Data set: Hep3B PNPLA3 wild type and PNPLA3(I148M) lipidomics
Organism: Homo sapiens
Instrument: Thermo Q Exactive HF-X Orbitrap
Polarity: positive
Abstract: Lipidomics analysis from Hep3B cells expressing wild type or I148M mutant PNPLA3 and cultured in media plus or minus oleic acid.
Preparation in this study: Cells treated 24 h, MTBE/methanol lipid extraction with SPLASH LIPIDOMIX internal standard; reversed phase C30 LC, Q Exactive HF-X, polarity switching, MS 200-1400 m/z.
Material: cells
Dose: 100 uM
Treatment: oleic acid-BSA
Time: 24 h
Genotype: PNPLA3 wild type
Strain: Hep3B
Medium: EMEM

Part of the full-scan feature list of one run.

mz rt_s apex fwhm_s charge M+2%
807.593 880 5.8e5 9 - -
758.222 880 5.1e5 33 - -
800.556 880 4.8e5 9 - -
834.603 880 6.2e5 7 - -
788.529 881 2.5e6 9 - -
808.634 881 1.6e6 12 - -
878.586 881 1.4e6 18 - -
890.663 881 1.2e6 21 - -
565.566 882 5.3e6 20 1 -
782.652 882 7.9e5 7 1 -
655.565 882 6.1e5 6 - -
1120.771 882 5.8e5 5 1 -
1584.193 883 5.4e5 4 1 -
894.619 883 5.2e5 13 1 -
636.555 883 4.9e5 10 - -
946.572 884 9.7e5 18 - -
733.517 884 5.8e5 6 - -
807.634 885 2.8e6 14 - -
662.571 885 2.1e6 12 1 -
671.561 885 8.7e5 8 1 -
1481.149 885 6.7e5 6 1 77
688.587 886 6.4e6 8 1 12
1311.851 886 3.0e6 7 1 43
693.542 886 2.9e6 7 1 12
712.587 886 1.9e6 6 1 -
1328.877 886 1.9e6 6 1 26
709.517 886 1.8e6 5 1 18
1333.832 886 1.2e6 7 1 52
339.289 886 8.7e5 9 - -
717.544 886 8.6e5 5 1 -
988.729 887 2.3e6 9 1 25
783.572 887 9.6e5 36 - -
667.527 888 1.2e6 11 1 -
862.629 888 1.0e6 21 1 -
1124.765 888 7.6e5 7 1 -
683.500 888 5.4e5 11 1 -
214.412 888 5.3e5 15 - -
839.635 888 2.3e6 19 - -
841.650 890 6.0e6 24 1 -
686.572 891 6.2e6 6 1 -
691.527 891 4.1e6 7 1 -
707.499 891 2.3e6 6 1 -
341.305 891 8.5e5 7 - -
1028.916 891 8.5e5 29 - -
716.552 891 8.1e5 72 - -
669.545 891 5.7e5 7 1 -
736.575 891 5.0e5 21 - -
480.514 893 5.2e5 8 - -
1175.812 894 6.6e5 7 - -
729.661 895 1.8e6 25 1 12
1027.913 895 1.1e6 22 - -
860.615 895 5.4e5 12 1 -
723.601 896 4.0e6 25 1 12
632.597 896 5.0e5 6 - -
745.656 897 3.6e6 25 1 -
1156.769 897 3.5e6 6 1 28
776.615 897 3.0e6 22 - -
1116.776 897 1.3e6 5 1 28
654.579 897 6.3e5 6 1 -
780.590 897 6.0e5 6 - -
1176.815 897 5.2e5 5 - -
614.586 897 5.1e5 6 1 -
688.587 898 5.2e6 6 1 11
1151.813 898 4.4e6 6 1 26
693.543 898 3.9e6 6 1 13
630.618 898 1.8e6 5 1 -
707.605 898 1.8e6 25 1 -
831.694 898 1.8e6 16 1 14
1005.856 898 1.3e6 24 1 -
671.561 898 9.2e5 6 1 -
710.520 898 8.4e5 6 1 -
734.605 898 6.6e5 28 1 -
739.573 898 5.3e5 22 - -
760.619 899 5.7e5 19 - -
415.320 900 7.1e5 8 - -
725.686 900 6.4e5 27 - -
747.663 900 5.0e5 18 - -
1416.127 900 4.8e5 4 1 -
697.576 901 2.0e6 6 1 -
741.614 901 1.1e6 7 1 -
796.666 901 6.7e5 7 1 -
735.532 902 3.6e6 6 1 17
823.640 902 1.0e6 16 - -
631.566 903 1.5e6 9 1 -
794.567 903 1.5e6 7 1 -
271.151 903 7.1e5 21 - -
828.691 903 6.8e5 6 - -
821.650 904 1.7e6 9 - -
1314.079 904 6.2e5 5 1 -
822.636 905 2.2e6 19 - -
1337.867 905 1.0e6 7 1 52
285.242 906 6.6e5 6 - -
1186.018 907 4.6e6 6 1 30
591.495 907 3.2e6 7 1 -
829.681 907 1.5e6 9 1 -
607.470 907 9.5e5 5 1 -
1354.894 907 6.7e5 8 1 -
1150.783 908 1.8e6 5 1 32
761.649 908 1.5e6 18 1 -
1228.007 908 1.5e6 6 1 46
369.351 908 8.8e5 33 - -
764.640 908 8.4e5 13 - -
512.301 908 5.2e5 25 - -
586.540 909 4.3e6 5 1 12
551.503 909 2.7e6 5 1 -
1181.063 909 2.2e6 5 1 40
685.498 909 8.9e5 6 - -
585.476 909 4.8e5 55 - -
688.587 909 4.2e6 6 1 13
595.529 909 3.8e6 6 1 -
680.481 909 1.7e6 14 1 -
1281.840 909 1.6e6 6 1 34
679.481 909 1.4e6 5 - -
848.615 909 8.0e5 11 1 -
665.459 909 5.5e5 8 - -
1125.798 910 2.7e6 7 1 25
1130.753 910 1.6e6 6 1 -
1254.023 910 1.1e6 7 1 49
1090.763 910 1.1e6 6 1 -
723.510 910 1.1e6 11 - -
676.587 910 6.9e5 8 - -
367.320 911 1.3e6 10 - -
512.416 911 1.1e6 308 1 -
668.617 911 1.1e6 57 - -
604.600 911 9.6e5 7 - -
700.607 911 9.5e5 16 - -
672.525 911 8.8e5 294 - -
571.461 911 7.3e5 77 - -
663.453 912 3.8e6 16 1 -
614.483 912 1.9e6 424 1 -
214.414 912 1.3e6 11 - -
339.265 912 1.3e6 7 - -
627.555 912 5.7e5 5 - -
526.431 913 1.9e6 417 - -
556.442 913 1.3e6 243 1 -
247.242 913 9.1e5 8 - -
1301.018 913 5.1e5 7 - -
265.252 914 2.8e6 7 1 -
633.882 914 1.6e6 4 - -
643.314 914 1.5e6 6 - -
644.494 914 1.2e6 249 - -
341.123 914 9.0e5 4 - -
337.470 914 8.2e5 9 - -
689.521 914 7.3e5 12 1 -
644.328 914 6.7e5 5 - -
638.862 914 5.9e5 5 - -
483.408 914 5.5e5 93 - -
705.497 915 2.5e6 7 1 -
1280.038 915 2.1e6 7 1 49
711.514 915 1.2e6 9 1 -
694.597 915 9.8e5 9 1 -
756.589 915 5.7e5 12 - -
634.873 915 5.6e5 5 - -
724.514 915 5.5e5 18 - -
1283.111 916 3.0e6 4 1 36
287.237 916 1.2e6 5 - -
330.264 916 4.9e5 21 - -
972.734 917 3.1e6 5 1 19
361.273 917 2.7e6 6 1 -
866.663 917 1.7e6 46 1 19
627.532 917 1.4e6 5 - -
269.226 917 9.1e5 4 - -
546.284 917 5.7e5 4 - -
630.619 917 5.6e5 4 - -
850.630 917 5.3e5 14 - -
798.600 918 7.1e6 6 1 18
683.501 918 5.6e6 5 1 16
1288.065 918 4.3e6 5 1 42
836.615 918 2.8e6 8 1 -
828.647 918 2.3e6 28 - -
846.637 918 2.2e6 19 1 -
600.468 918 1.2e6 361 - -
704.558 918 9.1e5 6 1 -
892.679 918 7.8e5 15 1 -
1070.701 918 6.1e5 6 1 -
713.655 918 5.7e5 49 - -
1164.797 918 5.4e5 4 - -
629.503 918 5.3e5 82 - -
890.663 918 4.8e5 15 - -
824.615 918 3.8e6 8 1 15
552.571 918 3.3e6 6 1 11
274.274 918 2.9e6 57 - -
730.574 918 2.7e6 8 1 -
825.687 918 2.0e6 20 - -
311.258 918 6.4e5 13 - -
463.448 918 5.7e5 5 - -
1312.066 918 5.7e5 4 - -
808.666 919 1.2e6 6 1 -
730.656 919 5.0e5 4 - -
826.680 920 3.0e6 8 1 15
693.543 921 2.4e6 5 1 13
688.587 921 2.4e6 7 1 14
829.648 921 1.2e6 27 1 -
709.518 921 9.4e5 5 1 -
988.729 921 7.6e5 6 1 -
745.577 921 5.4e5 5 - -
671.561 921 4.8e5 6 1 -
740.619 922 7.4e5 6 1 -
777.619 923 1.3e6 20 1 -
271.151 923 1.1e6 23 - -
